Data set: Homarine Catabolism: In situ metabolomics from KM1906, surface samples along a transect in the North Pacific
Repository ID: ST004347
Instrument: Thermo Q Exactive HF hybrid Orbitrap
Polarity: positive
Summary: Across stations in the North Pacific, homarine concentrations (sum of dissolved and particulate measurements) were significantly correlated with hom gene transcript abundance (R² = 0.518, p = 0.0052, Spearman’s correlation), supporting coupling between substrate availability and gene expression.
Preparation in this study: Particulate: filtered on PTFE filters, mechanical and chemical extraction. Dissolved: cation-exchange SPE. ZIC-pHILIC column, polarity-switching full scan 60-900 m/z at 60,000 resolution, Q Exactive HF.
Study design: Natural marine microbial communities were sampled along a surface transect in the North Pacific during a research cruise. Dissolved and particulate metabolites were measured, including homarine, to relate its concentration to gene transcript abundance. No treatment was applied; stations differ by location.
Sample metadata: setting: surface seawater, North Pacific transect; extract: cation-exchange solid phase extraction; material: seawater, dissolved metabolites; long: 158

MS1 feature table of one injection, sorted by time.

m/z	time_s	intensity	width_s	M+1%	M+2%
126.066	25	1.8e4	41	-	-
139.076	25	1.7e4	12	-	-
330.264	25	1.4e4	9	-	-
334.945	26	1.8e4	72	-	-
141.984	27	1.8e4	64	-	-
383.114	27	1.6e4	17	-	-
270.038	27	1.5e4	21	-	-
262.144	28	1.8e4	24	-	-
275.278	29	2.2e4	23	-	-
322.910	29	2.1e4	74	-	-
287.121	29	2.0e4	43	-	-
482.406	30	1.6e4	29	-	-
212.033	31	3.5e4	86	-	-
189.149	31	1.8e4	21	-	-
497.970	31	1.6e4	9	-	-
142.086	31	1.5e4	14	-	-
208.181	33	1.8e4	13	-	-
359.055	33	1.7e4	16	-	-
234.134	33	1.6e4	11	-	-
227.631	34	2.4e4	13	-	-
246.243	34	1.8e4	19	-	-
178.986	34	1.7e4	61	-	-
338.057	34	2.2e4	35	-	-
133.064	36	1.8e4	15	-	-
358.234	37	2.9e4	23	-	-
218.212	37	2.1e4	80	-	-
182.023	37	1.6e4	28	-	-
438.379	37	1.5e4	19	-	-
88.022	37	1.5e4	18	-	-
213.114	37	1.4e4	29	-	-
112.062	38	6.1e4	11	-	-
186.186	38	2.0e4	32	-	-
533.281	38	1.5e4	24	-	-
120.056	39	1.8e4	32	-	-
330.264	39	1.7e4	10	-	-
452.395	39	1.6e4	15	-	-
537.167	39	1.5e4	11	-	-
183.030	40	2.7e4	59	-	-
230.085	40	1.5e4	32	-	-
325.081	40	1.5e4	7	-	-
153.128	40	1.5e4	46	-	-
257.070	40	1.5e4	43	-	-
85.052	41	1.5e4	14	-	-
84.058	42	2.8e4	17	-	-
60.058	42	2.1e4	81	-	-
246.243	42	1.4e4	9	-	-
399.891	43	2.1e4	71	-	-
101.116	43	1.7e4	14	-	-
227.629	43	1.6e4	9	-	-
193.095	43	1.5e4	19	-	-
117.091	43	1.4e4	28	-	-
258.279	43	1.4e4	6	-	-
153.077	44	1.5e4	31	-	-
323.270	44	1.4e4	14	-	-
216.096	45	3.0e4	17	-	-
131.163	45	2.1e4	66	-	-
188.027	45	1.9e4	62	-	-
140.011	45	1.7e4	12	-	-
437.346	45	1.6e4	31	-	-
100.040	45	1.5e4	37	-	-
198.149	46	1.8e4	44	-	-
112.112	46	1.4e4	14	-	-
394.353	46	1.4e4	22	-	-
226.211	46	1.4e4	13	-	-
709.516	47	2.3e4	59	-	-
475.298	47	2.2e4	33	-	-
422.870	47	1.9e4	54	-	-
109.065	47	1.9e4	59	-	-
73.040	50	1.8e4	22	-	-
123.041	50	1.7e4	43	-	-
399.109	50	1.5e4	35	-	-
227.624	52	1.7e4	19	-	-
188.128	52	1.5e4	29	-	-
371.327	53	1.8e4	57	-	-
268.155	53	1.8e4	8	-	-
681.484	53	1.5e4	14	-	-
318.028	54	3.2e4	54	-	-
191.111	54	2.3e4	22	-	-
133.064	54	1.7e4	9	-	-
420.332	54	1.7e4	21	-	-
139.050	54	1.6e4	21	-	-
216.067	54	1.5e4	37	-	-
383.114	55	1.7e4	23	-	-
306.181	55	1.6e4	44	-	-
280.165	55	1.6e4	13	-	-
208.181	56	1.8e4	49	-	-
262.238	56	1.6e4	30	-	-
215.164	56	1.4e4	64	-	-
101.116	57	1.4e4	13	-	-
123.056	58	1.5e4	30	-	-
478.866	59	2.8e4	38	-	-
497.970	59	2.0e4	41	-	-
189.149	59	1.7e4	12	-	-
350.327	59	1.6e4	15	-	-
227.620	59	1.5e4	14	-	-
318.301	59	1.5e4	23	-	-
84.058	60	3.5e4	9	-	-
263.042	60	1.9e4	15	-	-
104.037	61	2.2e4	8	-	-
243.207	61	1.9e4	89	-	-
382.877	62	2.3e4	36	-	-
258.086	62	2.1e4	35	-	-
359.205	62	1.4e4	12	-	-
401.888	62	2.2e4	47	-	-
180.045	62	1.7e4	7	-	-
355.369	64	2.8e4	74	-	-
552.871	64	1.9e4	7	-	-
171.102	64	1.7e4	15	-	-
181.015	64	1.6e4	12	-	-
264.160	64	1.5e4	32	-	-
438.380	65	1.8e4	47	-	-
213.160	65	1.6e4	39	-	-
278.203	65	1.5e4	18	-	-
216.095	66	2.4e4	10	-	-
240.919	66	2.3e4	73	-	-
213.065	68	1.6e4	6	-	-
126.092	68	1.6e4	43	-	-
124.112	68	1.6e4	35	-	-
533.281	68	1.5e4	7	-	-
420.332	68	1.4e4	8	-	-
84.058	70	2.9e4	32	-	-
96.056	73	5.0e4	18	-	-
106.066	73	3.4e4	8	-	-
111.067	73	2.8e4	16	-	-
158.097	73	2.6e4	32	-	-
134.097	73	2.5e4	21	-	-
256.166	73	2.3e4	72	-	-
482.406	73	1.7e4	8	-	-
160.023	73	1.6e4	9	-	-
83.086	73	1.5e4	14	-	-
145.170	73	1.4e4	12	-	-
107.061	74	3.8e4	11	-	-
120.056	74	3.5e4	12	-	-
84.056	74	2.8e4	20	-	-
123.056	74	2.8e4	9	-	-
97.051	74	2.2e4	6	-	-
193.134	74	2.2e4	96	-	-
154.134	74	1.8e4	42	-	-
180.102	74	1.7e4	52	-	-
166.050	74	1.7e4	43	-	-
251.985	74	1.6e4	22	-	-
213.094	74	1.5e4	42	-	-
216.095	75	3.6e4	18	-	-
120.081	75	2.5e4	25	-	-
425.267	75	1.7e4	41	-	-
552.871	75	1.7e4	15	-	-
70.041	75	1.6e4	14	-	-
255.116	75	1.5e4	6	-	-
366.373	75	1.4e4	12	-	-
108.045	76	2.1e4	13	-	-
227.615	76	2.0e4	19	-	-
278.212	76	1.6e4	23	-	-
258.279	76	1.5e4	27	-	-
133.064	76	1.5e4	18	-	-
69.045	77	3.2e4	23	-	-
125.082	77	2.1e4	19	-	-
278.903	78	2.4e4	25	-	-
399.395	78	1.9e4	11	-	-
350.327	78	1.6e4	5	-	-
198.149	78	1.6e4	20	-	-
113.071	79	1.7e4	17	-	-
104.037	79	1.6e4	12	-	-
213.065	79	1.4e4	7	-	-
71.050	80	1.7e4	6	-	-
188.027	80	1.7e4	7	-	-
164.107	80	1.5e4	20	-	-
537.167	80	1.5e4	16	-	-
314.148	81	2.6e4	85	-	-
112.112	81	1.9e4	24	-	-
219.048	81	1.8e4	50	-	-
73.040	81	1.8e4	19	-	-
284.295	81	1.7e4	9	-	-
156.102	82	1.7e4	15	-	-
287.121	82	1.7e4	9	-	-
318.301	82	1.7e4	14	-	-
154.086	82	1.6e4	38	-	-
220.170	82	1.6e4	13	-	-
142.086	82	1.6e4	12	-	-
420.332	83	1.5e4	7	-	-
702.214	84	3.7e4	5	-	-
128.107	84	1.9e4	17	-	-
399.109	84	1.7e4	21	-	-
275.278	84	1.6e4	39	-	-
251.223	84	1.5e4	18	-	-
628.195	85	4.9e4	6	60	45
437.346	85	1.5e4	11	-	-
554.176	86	5.4e4	7	51	-
480.158	86	4.2e4	7	-	-
391.073	86	4.1e4	7	-	-
463.131	86	3.1e4	5	-	-
297.083	86	2.4e4	7	-	-
312.041	86	2.3e4	21	-	-
371.101	86	2.2e4	8	-	-
385.948	86	2.2e4	4	-	-
406.139	86	2.2e4	8	-	-
334.311	86	1.5e4	34	-	-
532.440	87	4.9e4	7	37	-
389.112	87	3.4e4	8	-	-
230.085	87	1.7e4	18	-	-
560.471	88	4.4e4	8	-	-
223.064	88	3.3e4	9	-	-
172.097	88	1.6e4	8	-	-
384.146	89	2.0e4	61	-	-
488.301	90	3.8e4	7	-	-
473.265	91	6.3e4	10	-	-
281.139	91	2.9e4	10	-	-
364.197	91	2.5e4	7	-	-
249.185	91	1.9e4	66	-	-
180.102	91	1.4e4	9	-	-
339.088	92	2.1e4	67	-	-
319.139	92	2.0e4	8	-	-
294.207	92	1.8e4	14	-	-
218.937	92	1.8e4	49	-	-
104.037	92	1.7e4	6	-	-
228.232	93	3.1e4	94	-	-
150.027	93	2.6e4	48	-	-
264.145	93	6.1e4	6	-	-
308.207	93	2.5e4	8	-	-
294.155	93	2.2e4	10	-	-
228.150	93	1.8e4	8	-	-
119.086	94	4.9e4	27	-	-
171.138	94	4.6e4	14	-	-
280.176	94	4.2e4	9	-	-
277.098	94	3.3e4	10	-	-
322.186	94	3.3e4	11	-	-
277.128	94	3.0e4	9	-	-
288.181	94	2.8e4	21	-	-
225.135	94	2.3e4	22	-	-
185.154	94	2.2e4	13	-	-
254.139	94	2.0e4	9	-	-
278.212	94	1.7e4	7	-	-
330.264	94	1.7e4	51	-	-
234.170	94	1.7e4	6	-	-
235.133	95	6.7e4	10	-	-
292.223	95	4.9e4	7	-	-
205.144	95	4.8e4	8	-	-
91.042	95	4.6e4	16	-	-
157.122	95	3.9e4	11	-	-
293.196	95	3.5e4	8	-	-
279.180	95	2.7e4	7	-	-
272.222	95	2.7e4	9	-	-
263.124	95	1.9e4	7	-	-
280.212	96	6.5e4	8	-	-
313.996	96	6.1e4	16	-	-
213.149	96	5.6e4	7	-	-
287.179	96	4.9e4	9	-	-
250.165	96	4.1e4	7	-	-
296.207	96	3.1e4	8	-	-
258.207	96	2.7e4	8	-	-
258.054	96	2.6e4	11	-	-
294.191	96	2.6e4	16	-	-
266.160	96	2.5e4	8	-	-
328.223	96	2.3e4	6	-	-
227.610	96	2.0e4	12	-	-
193.002	96	1.9e4	41	-	-
238.180	96	1.6e4	5	-	-
255.116	96	1.5e4	4	-	-
216.095	97	5.6e4	10	-	-
98.985	97	5.2e4	17	-	-
209.154	97	5.2e4	20	-	-
225.149	97	4.5e4	21	-	-
199.133	97	4.4e4	10	-	-
335.978	97	4.1e4	54	-	-
222.170	97	3.5e4	8	-	-
310.223	97	3.1e4	11	-	-
286.202	97	2.9e4	23	-	-
221.117	97	2.8e4	15	-	-
261.110	97	2.8e4	8	-	-
223.169	97	2.5e4	14	-	-
227.103	97	2.3e4	6	-	-
153.128	97	2.3e4	14	-	-
469.939	97	2.1e4	5	-	-
236.150	97	2.0e4	6	-	-
216.067	97	2.0e4	16	-	-
449.154	97	1.9e4	6	-	-
82.066	97	1.8e4	58	-	-
80.949	97	1.7e4	10	-	-
178.986	97	1.6e4	5	-	-
272.143	98	5.2e4	9	-	-
354.099	98	4.9e4	23	-	-
87.045	98	4.7e4	21	-	-
249.170	98	4.5e4	6	-	-
258.170	98	3.9e4	22	-	-
193.123	98	3.5e4	10	-	-
309.227	98	3.1e4	9	-	-
391.961	98	2.9e4	12	-	-
159.031	98	2.9e4	28	-	-
236.165	98	2.8e4	18	-	-
221.154	98	2.6e4	11	-	-
326.254	98	2.3e4	7	-	-
219.138	98	2.1e4	8	-	-
302.306	98	1.9e4	56	-	-
300.181	98	1.7e4	7	-	-
250.051	99	6.3e4	9	-	-
165.091	99	5.6e4	21	-	-
217.089	99	5.5e4	21	-	-
109.065	99	5.3e4	14	-	-
229.072	99	4.6e4	18	-	-
77.039	99	3.7e4	18	-	-
172.170	99	3.1e4	11	-	-
99.045	99	2.2e4	12	-	-
316.212	99	2.0e4	9	-	-
302.196	99	2.0e4	12	-	-
203.107	99	2.0e4	9	-	-
254.175	99	1.6e4	6	-	-
266.196	100	6.7e4	9	-	-
192.138	100	6.1e4	15	-	-
111.081	100	5.8e4	21	-	-
123.081	100	5.6e4	27	-	-
197.154	100	4.1e4	13	-	-
155.070	100	3.9e4	8	-	-
179.107	100	3.4e4	16	-	-
240.181	100	3.3e4	7	-	-
223.133	100	3.3e4	13	-	-
106.037	100	3.0e4	10	-	-
160.023	100	3.0e4	11	-	-
143.107	100	2.9e4	10	-	-
147.081	100	2.6e4	23	-	-
314.233	100	2.5e4	11	-	-
246.134	100	1.7e4	9	-	-
188.128	101	6.4e4	8	-	-
171.102	101	5.6e4	9	-	-
211.133	101	5.2e4	12	-	-
252.217	101	5.2e4	7	-	-
474.894	101	3.3e4	65	-	-
257.158	101	3.1e4	7	-	-
177.149	101	2.7e4	5	-	-
131.107	101	2.7e4	18	-	-
274.165	101	2.4e4	12	-	-
332.147	101	2.1e4	6	-	-
268.212	102	5.4e4	8	-	-
183.138	102	5.4e4	13	-	-
296.243	102	4.7e4	7	-	-
237.091	102	4.2e4	7	-	-
255.102	102	3.7e4	5	-	-
170.154	102	3.2e4	20	-	-
282.191	102	3.0e4	7	-	-
269.175	102	2.7e4	8	-	-
356.280	102	2.6e4	39	-	-
157.086	102	2.3e4	6	-	-
256.162	102	2.2e4	6	-	-
205.123	102	2.0e4	10	-	-
233.079	103	4.9e4	9	-	-
227.164	103	4.9e4	20	-	-
148.097	103	4.8e4	7	-	-
111.044	103	3.5e4	21	-	-
187.097	103	3.0e4	12	-	-
237.148	103	3.0e4	10	-	-
186.113	103	3.0e4	10	-	-
183.169	103	2.3e4	34	-	-
246.080	103	1.6e4	4	-	-
363.175	104	4.4e4	7	-	-
164.107	104	3.7e4	20	-	-
178.123	104	3.7e4	21	-	-
197.117	104	3.7e4	13	-	-
260.186	104	3.2e4	15	-	-
202.108	104	3.2e4	4	-	-
232.191	104	3.2e4	9	-	-
207.138	104	3.0e4	20	-	-
113.060	104	2.9e4	30	-	-
300.160	104	2.9e4	5	-	-
291.137	104	2.8e4	5	-	-
222.149	104	2.4e4	9	-	-
264.160	104	2.2e4	11	-	-
249.160	104	2.2e4	4	-	-
252.067	105	6.4e4	8	-	-
151.112	105	6.0e4	16	-	-
329.280	105	4.3e4	62	-	-
105.045	105	4.3e4	104	-	-
144.928	105	4.0e4	25	-	-
93.070	105	3.9e4	19	-	-
188.107	105	3.1e4	8	-	-
133.101	105	2.8e4	31	-	-
127.112	105	2.5e4	12	-	-
135.117	105	2.4e4	29	-	-
71.050	105	2.3e4	9	-	-
226.211	105	1.9e4	10	-	-
179.143	105	1.9e4	10	-	-
262.202	105	1.9e4	11	-	-
190.123	105	1.6e4	6	-	-
237.196	106	6.5e4	12	-	-
89.072	106	6.2e4	11	-	-
168.138	106	5.1e4	19	-	-
226.144	106	3.9e4	38	-	-
233.118	106	3.9e4	6	-	-
130.123	106	3.6e4	11	-	-
181.086	106	3.6e4	19	-	-
251.164	106	2.9e4	15	-	-
216.123	106	2.7e4	15	-	-
208.170	106	2.6e4	40	-	-
129.091	106	2.5e4	15	-	-
60.058	106	2.2e4	6	-	-
166.144	107	5.6e4	5	-	-
172.146	107	4.9e4	7	-	-
186.149	107	4.9e4	33	-	-
268.155	107	4.1e4	7	-	-
244.155	107	3.6e4	23	-	-
228.160	107	3.3e4	25	-	-
254.223	107	3.2e4	9	-	-
247.111	107	3.1e4	8	-	-
